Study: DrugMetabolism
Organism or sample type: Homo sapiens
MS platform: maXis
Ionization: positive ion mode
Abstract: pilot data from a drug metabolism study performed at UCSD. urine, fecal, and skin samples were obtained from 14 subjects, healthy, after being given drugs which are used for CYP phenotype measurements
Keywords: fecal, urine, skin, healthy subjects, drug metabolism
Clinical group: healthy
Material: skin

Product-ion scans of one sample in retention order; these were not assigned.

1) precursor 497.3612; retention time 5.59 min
#ProductMz,RA
85.0963,6
95.0482,6
99.0403,9
139.1198,11
307.2202,6
333.1738,7
381.2752,48
382.2914,9
382.3237,6
413.3079,9
439.3183,31
440.3175,11
442.2352,9
494.8158,7
495.2990,8
495.3438,60
495.3800,24
497.3644,100

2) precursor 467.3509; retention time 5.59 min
#ProductMz,RA
81.0605,21
85.0952,14
95.0784,29
99.0726,18
109.0963,15
133.0989,17
203.1779,13
209.9957,14
219.1667,23
225.1596,13
261.1892,25
265.1855,14
287.2119,13
429.7575,15
441.3066,17
464.3322,18
465.2455,18
465.3367,100

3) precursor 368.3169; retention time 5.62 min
#ProductMz,RA
120.0848,5
125.0648,4
125.0940,4
139.9876,7
161.1316,8
171.9761,5
173.9685,5
184.0609,4
193.1597,4
280.2592,8
309.2731,6
326.3020,27
327.3099,8
349.2065,5
366.1003,8
366.1391,100
366.3148,4
368.3150,56

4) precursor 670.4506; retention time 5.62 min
#ProductMz,RA
117.0837,12
123.1141,13
161.0522,14
224.1004,12
248.1276,17
309.2867,15
312.2928,13
375.2559,14
385.2553,12
442.3368,12
617.3107,13
667.4549,42
667.7670,15
668.1347,43
668.3973,16
668.4582,40
668.6476,13
670.4551,100

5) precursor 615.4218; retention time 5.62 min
#ProductMz,RA
87.0397,26
147.0847,18
179.0945,20
285.9683,20
299.2431,30
336.9460,22
337.1069,20
422.9532,19
425.3173,38
448.2358,24
474.3613,22
539.9982,28
569.3108,22
578.3495,21
595.3918,20
612.9132,34
613.3314,35
613.4396,100

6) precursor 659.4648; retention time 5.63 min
#ProductMz,RA
117.0865,52
175.1322,56
186.1230,91
204.1547,25
215.1419,35
233.1658,30
244.1661,100
286.8592,23
337.1028,28
435.2108,30
438.2888,32
505.3463,37
656.4191,33
656.4872,31
656.5427,29
656.9394,25
657.4070,76
657.4869,95

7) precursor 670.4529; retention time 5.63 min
#ProductMz,RA
116.0881,5
135.0782,5
157.1053,5
161.0311,5
167.0362,5
177.1210,5
217.1040,7
337.2265,5
407.2089,8
423.3548,5
528.3542,5
652.4982,6
667.3772,6
667.4462,31
667.7925,20
668.4999,6
668.7933,6
670.4500,100

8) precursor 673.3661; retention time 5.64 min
#ProductMz,RA
151.0733,4
153.0903,4
185.1192,4
365.1382,11
385.3282,4
459.3469,4
505.8325,4
567.0939,4
599.2897,4
669.3772,5
669.4647,4
670.4557,100
670.7563,6
670.8948,4
670.9589,90
671.2913,4
671.4542,36
673.3672,11

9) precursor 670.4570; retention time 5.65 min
#ProductMz,RA
215.1441,4
234.8334,3
259.2007,3
325.1722,4
377.3033,3
457.2861,3
530.3439,4
547.0527,3
659.9632,3
666.4780,4
667.3922,6
667.4590,19
667.5055,6
667.7895,4
668.3534,3
668.4714,7
668.6366,3
670.4530,100

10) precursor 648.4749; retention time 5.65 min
#ProductMz,RA
108.0838,8
115.0721,6
117.0881,18
118.0899,5
137.1036,5
175.1279,11
181.1236,5
195.1469,5
204.1526,7
233.1769,6
234.1740,7
262.1937,7
337.1051,100
338.1057,14
339.1121,5
349.2599,5
645.4452,5
645.4846,9

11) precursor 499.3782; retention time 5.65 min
#ProductMz,RA
97.0946,2
137.0925,2
137.1286,2
224.1228,2
235.1252,2
245.0770,2
307.1975,2
337.1273,2
381.2792,3
382.2837,3
386.9752,2
439.3014,2
478.4054,2
496.3495,7
497.1959,2
497.2874,4
497.3594,22
499.3763,100

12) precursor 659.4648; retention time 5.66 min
#ProductMz,RA
81.0259,51
99.0775,21
117.0867,22
175.1304,47
186.1232,100
215.1400,64
233.1745,28
244.1643,29
273.1844,24
302.2090,24
313.1991,17
447.2961,34
505.3360,19
526.3533,16
563.3727,24
621.4147,16
657.4882,45
659.4617,28

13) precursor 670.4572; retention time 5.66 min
#ProductMz,RA
290.1531,3
301.2839,3
365.1427,3
371.0965,2
380.2806,3
399.2724,2
432.0872,2
442.4897,2
460.3802,2
584.2981,2
613.3715,2
645.5965,2
667.4684,6
667.6414,3
667.7930,3
668.1249,5
668.4900,2
670.4565,100

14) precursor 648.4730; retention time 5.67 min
#ProductMz,RA
87.0408,6
99.0754,8
108.0817,8
115.0713,5
117.0863,13
137.1043,12
157.1212,8
166.1254,11
175.1288,15
195.1490,5
204.1545,7
233.1727,8
262.1922,8
291.2188,4
291.7198,5
337.1041,100
338.1069,10
645.4626,5

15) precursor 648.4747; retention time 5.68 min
#ProductMz,RA
81.0630,4
87.0384,11
108.0830,5
115.0713,10
117.0861,16
137.1041,15
157.1192,8
166.1230,8
175.1297,30
204.1559,11
233.1720,18
291.2142,5
337.1041,100
338.1067,15
407.2951,3
645.4318,5
645.4977,4
648.4823,4

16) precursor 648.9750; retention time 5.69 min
#ProductMz,RA
99.0793,3
108.0822,12
115.0706,6
117.0891,7
137.1030,4
145.1214,9
157.1207,4
166.1242,8
175.1308,12
233.1783,11
262.1995,3
291.2163,4
337.1036,100
338.1079,10
645.4670,4
647.4423,10

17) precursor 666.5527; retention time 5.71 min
#ProductMz,RA
97.0591,27
145.1199,100
186.1266,21
195.1532,24
217.0818,24
226.8108,25
235.1655,27
303.1914,23
323.7288,23
337.1053,46
351.1195,27
365.1294,27
643.5730,21
649.5211,21
663.3810,28
663.4159,38
663.4650,100
664.4731,72

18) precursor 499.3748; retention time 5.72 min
#ProductMz,RA
95.0822,4
198.1997,2
239.2320,3
305.2157,3
335.2218,3
423.2268,3
459.2709,3
459.3231,60
460.3273,13
461.3287,3
475.3931,3
481.9946,3
486.3925,3
487.8951,3
497.2726,5
497.3691,10
497.8227,3
499.3771,100

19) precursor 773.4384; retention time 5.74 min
#ProductMz,RA
117.0884,19
185.1166,7
269.2447,9
337.1000,29
338.1195,9
394.2593,7
459.3245,100
460.3318,36
461.3294,7
719.4799,7
769.5213,8
769.5601,10
769.6856,13
770.6666,25
771.4551,9
771.5056,21
771.5495,9
771.5953,10

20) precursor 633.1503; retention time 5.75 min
#ProductMz,RA
89.0570,6
117.0838,6
175.1323,11
190.1038,6
224.0635,8
226.0381,9
227.0342,7
234.1858,6
262.1856,7
277.2131,6
342.0233,6
373.0973,10
629.4590,14
630.4409,8
630.4703,9
631.3533,6
631.4596,32
633.1463,100

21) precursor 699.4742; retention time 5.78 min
#ProductMz,RA
122.1008,2
123.0409,2
186.1243,3
196.0884,2
223.1342,2
233.1758,2
264.2107,3
273.1742,2
311.2939,2
337.0969,2
337.1244,3
403.2467,2
541.3686,2
667.1519,2
697.0921,2
697.4431,4
697.5498,3
699.4756,100

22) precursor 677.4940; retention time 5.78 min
#ProductMz,RA
87.0375,11
108.0804,32
117.0878,14
137.1035,31
157.1198,6
166.1267,14
175.1323,35
176.1318,7
204.1523,14
233.1755,17
262.1915,9
291.2156,15
337.1038,50
338.1084,5
365.1357,100
366.1363,27
541.3925,5
675.4883,16

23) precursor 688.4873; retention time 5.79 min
#ProductMz,RA
99.0751,30
115.0721,37
117.0863,89
157.1002,51
175.1307,63
186.1204,60
215.1441,100
233.1725,32
244.1675,54
273.1876,64
302.2093,34
389.2520,60
445.2703,33
447.2933,40
505.3372,55
621.4213,53
679.4528,36
685.4908,35

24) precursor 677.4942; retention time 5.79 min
#ProductMz,RA
87.0392,8
99.0779,16
108.0824,12
115.0721,14
117.0890,16
137.1046,15
157.1206,7
166.1249,10
175.1318,47
195.1454,7
204.1498,26
233.1772,10
262.1985,11
291.2181,14
337.1040,40
338.1129,8
365.1362,100
366.1398,16

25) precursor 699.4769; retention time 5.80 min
#ProductMz,RA
99.0794,3
123.1086,1
175.1320,2
194.1093,2
243.1605,2
275.1951,2
312.2970,2
337.1087,5
338.1106,2
445.2730,2
447.2908,2
531.3351,2
623.0414,2
696.4614,2
697.0047,2
697.4723,3
697.5114,3
699.4739,100

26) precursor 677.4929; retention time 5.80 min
#ProductMz,RA
99.0754,9
108.0819,14
117.0881,29
137.1027,11
157.1196,10
166.1275,18
175.1313,26
195.1456,10
204.1530,21
233.1739,37
262.1956,7
291.2180,12
309.2287,7
337.1041,44
338.1093,11
365.1364,100
366.1434,17
677.4866,6

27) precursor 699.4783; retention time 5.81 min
#ProductMz,RA
108.0801,1
117.0901,1
261.1364,1
265.2699,1
274.1920,1
337.1039,2
338.1102,2
340.2289,1
371.1008,2
620.3929,1
662.4589,2
663.8444,1
693.2849,1
696.4809,2
696.8029,1
697.0045,3
697.5054,3
699.4759,100

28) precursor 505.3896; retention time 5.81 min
#ProductMz,RA
80.9455,3
124.0785,2
179.1441,3
193.1205,2
195.0914,2
235.1275,3
273.0774,3
277.2777,2
337.1005,2
434.3113,2
489.3603,3
502.3075,3
502.3744,3
502.8608,2
503.2683,2
503.3082,3
503.3651,6
505.3857,100

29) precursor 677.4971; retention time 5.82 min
#ProductMz,RA
87.0386,5
99.0754,9
108.0812,15
115.0733,14
117.0871,21
137.1033,18
157.1193,8
166.1251,7
175.1319,21
204.1526,12
233.1731,27
333.1669,5
337.1061,41
338.1129,9
365.1354,100
366.1422,16
675.4493,7
675.4818,7

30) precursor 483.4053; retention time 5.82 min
#ProductMz,RA
80.0525,5
124.0770,9
125.1299,7
130.0677,7
183.1004,8
195.1147,10
199.1320,5
201.0870,6
217.1416,24
233.1540,8
236.8913,8
286.1889,5
383.3075,6
402.3400,7
419.3560,22
463.3767,9
481.2708,10
481.3707,100

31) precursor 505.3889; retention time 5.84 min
#ProductMz,RA
83.0814,8
97.0953,8
155.1021,8
163.0710,7
173.1494,9
235.1346,7
239.2572,8
263.2423,9
377.2625,7
390.2048,8
424.7796,8
457.8186,7
485.3823,9
502.3678,9
503.2230,13
503.2616,7
503.3386,12
505.3873,100

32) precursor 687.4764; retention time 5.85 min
#ProductMz,RA
101.0914,12
117.0875,23
133.0852,14
156.0946,18
175.1313,20
185.1140,14
186.1227,17
243.1548,21
244.1637,15
273.1907,15
355.0710,12
361.2451,12
387.2301,13
447.2954,17
684.4544,100
684.9536,100
685.4535,70
685.9559,32

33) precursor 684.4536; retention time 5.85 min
#ProductMz,RA
115.0629,22
156.0864,15
175.1322,38
186.1192,15
215.1502,19
264.1820,18
295.0078,15
337.1101,29
338.1024,16
365.1347,18
367.1518,22
387.2407,15
445.2731,17
639.4625,15
680.9454,49
681.4584,39
682.4816,22
684.4591,100

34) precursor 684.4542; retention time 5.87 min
#ProductMz,RA
115.0768,6
117.0863,6
133.0818,10
193.0803,6
225.0426,6
337.1071,10
338.1071,6
345.1305,6
365.1360,9
366.1474,12
523.4155,7
667.7897,6
680.9426,7
681.4578,12
681.9498,8
682.5104,7
682.5724,19
684.4579,100

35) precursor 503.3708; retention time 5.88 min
#ProductMz,RA
115.0720,7
142.0928,7
221.0797,12
225.2147,7
231.0465,7
290.1716,7
297.0691,6
310.2804,7
337.0938,7
392.1909,8
461.3463,9
479.2320,7
481.9005,10
484.3932,9
498.2819,9
501.3465,15
501.3786,14
503.3748,100

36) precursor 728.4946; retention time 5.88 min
#ProductMz,RA
137.1036,3
224.1644,4
233.1699,4
331.2146,3
337.1050,100
338.1095,19
413.2690,7
724.9688,8
725.4548,3
725.5375,4
725.8453,4
726.4691,4
728.4975,39

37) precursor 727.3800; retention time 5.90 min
#ProductMz,RA
117.0866,6
337.1049,100
338.1059,16
413.2678,3
724.4611,4
724.9598,4
725.4750,4

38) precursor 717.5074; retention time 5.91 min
#ProductMz,RA
115.0707,35
117.0873,91
157.1028,28
175.1283,79
186.1234,98
215.1447,100
233.1739,54
244.1641,64
273.1850,58
302.2065,56
331.2224,46
331.7298,21
389.2569,37
447.2948,48
505.3347,50
563.3869,27
621.4156,34
679.4686,47

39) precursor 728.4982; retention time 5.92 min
#ProductMz,RA
115.0760,2
117.0873,5
157.1036,2
175.1282,2
186.1235,4
233.1722,2
337.1038,10
447.3006,2
505.3396,2
563.3784,2
685.4310,2
724.9615,2
725.4668,3
725.5179,2
725.8284,2
726.0184,3
726.1621,3
728.4971,100

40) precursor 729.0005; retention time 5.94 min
#ProductMz,RA
99.0758,3
108.0847,4
117.0882,3
175.1256,3
195.1438,3
215.1500,3
233.1823,3
291.2228,2
331.2355,3
337.1036,8
338.1078,2
389.2460,4
505.3413,3
564.3783,3
725.4829,4
726.1627,3
727.4870,30
728.9980,100

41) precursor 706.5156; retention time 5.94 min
#ProductMz,RA
99.0730,15
101.0914,29
108.0808,60
115.0717,36
117.0865,76
137.1043,71
166.1307,36
175.1330,83
176.1351,24
195.1489,37
204.1525,59
233.1726,100
262.1972,19
291.2138,26
365.1350,95
366.1409,36
367.2668,12
702.9622,17

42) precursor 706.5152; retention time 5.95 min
#ProductMz,RA
99.0768,16
101.0925,28
108.0797,75
115.0736,32
117.0868,58
137.1054,40
157.1209,23
166.1247,47
175.1304,100
195.1479,21
204.1523,57
233.1756,70
262.1948,38
291.2176,27
365.1348,73
366.1363,20
367.2713,17
425.3174,16

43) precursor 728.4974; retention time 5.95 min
#ProductMz,RA
117.0876,3
157.1014,2
166.1249,2
175.1301,3
215.1448,2
244.1637,2
302.7085,2
337.1032,5
389.2525,2
505.3281,2
563.3599,2
724.9651,2
725.4383,2
725.4831,2
725.5906,2
726.0202,2
726.5228,3
728.4969,100

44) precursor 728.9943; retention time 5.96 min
#ProductMz,RA
117.0866,4
137.1026,5
166.1304,7
167.0711,4
175.1286,8
186.1208,3
224.1706,3
331.2082,4
337.1020,6
679.4692,3
685.4247,4
725.5010,4
725.8496,5
726.4869,3
726.5345,6
727.0190,4
727.4830,39
728.9995,100

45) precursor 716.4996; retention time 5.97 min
#ProductMz,RA
99.0762,39
101.0918,37
115.0732,68
117.0857,69
175.1316,36
185.1141,64
186.1224,99
214.1365,43
215.1463,66
233.1760,35
244.1669,43
273.1891,51
389.2472,69
447.2929,29
713.4708,100
713.9765,97
714.4752,75
714.9935,27

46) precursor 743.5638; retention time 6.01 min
#ProductMz,RA
99.0719,7
117.0867,8
175.1324,11
177.1136,7
186.1214,8
225.0775,7
244.1638,8
313.1980,6
337.1044,9
505.3264,9
621.4111,7
739.5110,7
739.5756,6
740.5604,7
741.4927,6
741.5421,11
741.5911,7
743.5618,100

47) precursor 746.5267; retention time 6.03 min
#ProductMz,RA
81.0245,14
117.0863,45
175.1301,23
186.1221,31
215.1433,35
233.1708,16
244.1622,39
273.1849,15
302.2069,33
360.2468,15
389.2534,16
418.2926,15
447.3006,23
505.3366,22
563.3771,18
621.4241,17
679.4611,14
744.8486,100

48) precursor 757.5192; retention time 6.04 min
#ProductMz,RA
108.0805,2
117.0871,5
191.1246,2
213.1049,2
233.2009,2
235.1698,2
273.1915,2
337.1088,3
389.2507,3
445.2259,2
467.8017,2
493.8620,2
620.2667,2
747.0298,3
755.0366,6
755.5521,5
755.5989,9
757.5225,100

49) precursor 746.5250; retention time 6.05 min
#ProductMz,RA
101.0926,30
117.0883,33
157.1011,41
175.1295,33
186.1231,69
215.1441,81
233.1767,26
244.1654,93
273.1864,74
302.2062,35
447.2958,47
505.3386,25
563.3762,28
622.4160,21
679.4638,31
737.5026,24
744.8418,100
746.5208,23

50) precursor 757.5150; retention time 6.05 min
#ProductMz,RA
115.0761,2
233.1702,2
337.0988,3
365.1407,3
367.1269,2
445.2384,2
505.3755,2
506.3460,2
565.4050,2
679.4483,2
722.3059,2
753.9766,2
755.0302,2
755.2910,2
755.4802,2
755.5692,6
755.6002,6
757.5184,100

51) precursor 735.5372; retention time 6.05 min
#ProductMz,RA
87.0379,15
99.0749,39
108.0803,49
115.0710,18
117.0865,44
137.1043,100
157.1225,15
166.1256,44
175.1319,85
204.1551,25
233.1732,68
247.8291,19
267.1784,13
291.2151,23
320.2421,13
349.2572,13
438.7889,13
483.3521,19

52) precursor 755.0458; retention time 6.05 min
#ProductMz,RA
101.0850,50
157.1099,43
230.1536,40
244.1691,42
267.1902,38
311.2235,61
336.7487,40
337.1086,75
441.1903,39
563.3763,48
564.3644,44
622.0760,41
645.8437,42
679.4743,47
751.5576,51
752.7489,51
753.5039,64
755.0400,100

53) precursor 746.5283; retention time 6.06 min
#ProductMz,RA
81.0256,28
115.0709,35
117.0860,36
157.1016,47
157.1185,40
175.1283,39
185.1142,33
186.1222,87
206.1377,32
215.1458,100
233.1719,32
244.1624,51
273.1849,67
302.2084,71
389.2525,31
447.2913,32
505.3362,33
744.8423,90

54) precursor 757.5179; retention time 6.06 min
#ProductMz,RA
99.0762,1
108.0804,1
115.0717,1
117.0863,3
186.1234,1
233.1718,1
265.1103,1
302.2099,1
337.0997,1
413.2538,1
438.7858,1
564.3676,1
621.4152,1
754.5981,1
755.0400,1
755.5325,3
755.5829,3
757.5196,100

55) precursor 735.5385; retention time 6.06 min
#ProductMz,RA
87.0378,22
99.0766,21
101.0932,28
108.0826,79
115.0719,32
117.0880,73
137.1034,71
157.1195,34
166.1252,28
175.1295,100
195.1446,22
204.1537,48
233.1727,76
262.1968,50
289.2050,20
291.2144,38
320.2333,21
349.2562,29

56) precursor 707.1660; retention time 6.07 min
#ProductMz,RA
117.0828,5
175.1320,7
207.1442,6
233.1833,5
300.0583,7
301.0579,9
355.0703,8
356.0652,6
357.0692,10
365.1347,100
366.1431,15
367.1462,7
372.1052,7
373.1026,8
430.0860,9
448.1184,6
658.5400,5
690.4926,5

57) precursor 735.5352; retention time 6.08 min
#ProductMz,RA
87.0389,16
99.0757,20
108.0813,39
115.0694,28
117.0870,31
137.1011,26
157.1193,17
166.1264,36
175.1309,56
204.1525,48
215.1507,18
233.1732,100
262.1978,35
291.2203,32
309.2192,15
349.2557,14
409.2679,16
483.3526,17

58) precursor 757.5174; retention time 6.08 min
#ProductMz,RA
99.0757,1
117.0843,1
157.1041,1
175.1342,2
233.1751,2
244.1716,2
302.2011,1
302.7130,2
337.1059,6
338.1064,2
365.1360,1
371.2455,1
679.4998,1
755.0520,3
755.5388,2
755.5836,5
756.0102,1
757.5188,100

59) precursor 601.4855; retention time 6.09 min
#ProductMz,RA
101.0678,5
147.1166,6
199.9901,5
251.2619,6
267.0805,5
295.2812,6
300.2414,5
335.2189,12
365.1344,6
395.2189,5
395.3889,6
429.3325,5
519.9353,6
563.4936,6
598.4481,6
599.4288,11
599.4730,21
601.4774,100

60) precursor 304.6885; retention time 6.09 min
#ProductMz,RA
89.0170,23
125.0962,20
127.1430,21
139.9835,100
141.9804,43
145.0824,20
171.9767,56
173.9690,32
173.9838,24
187.1100,20
191.1049,69
229.1550,28
256.1501,20
272.1712,21
285.1995,20
293.1792,61
293.7252,28
294.1867,41
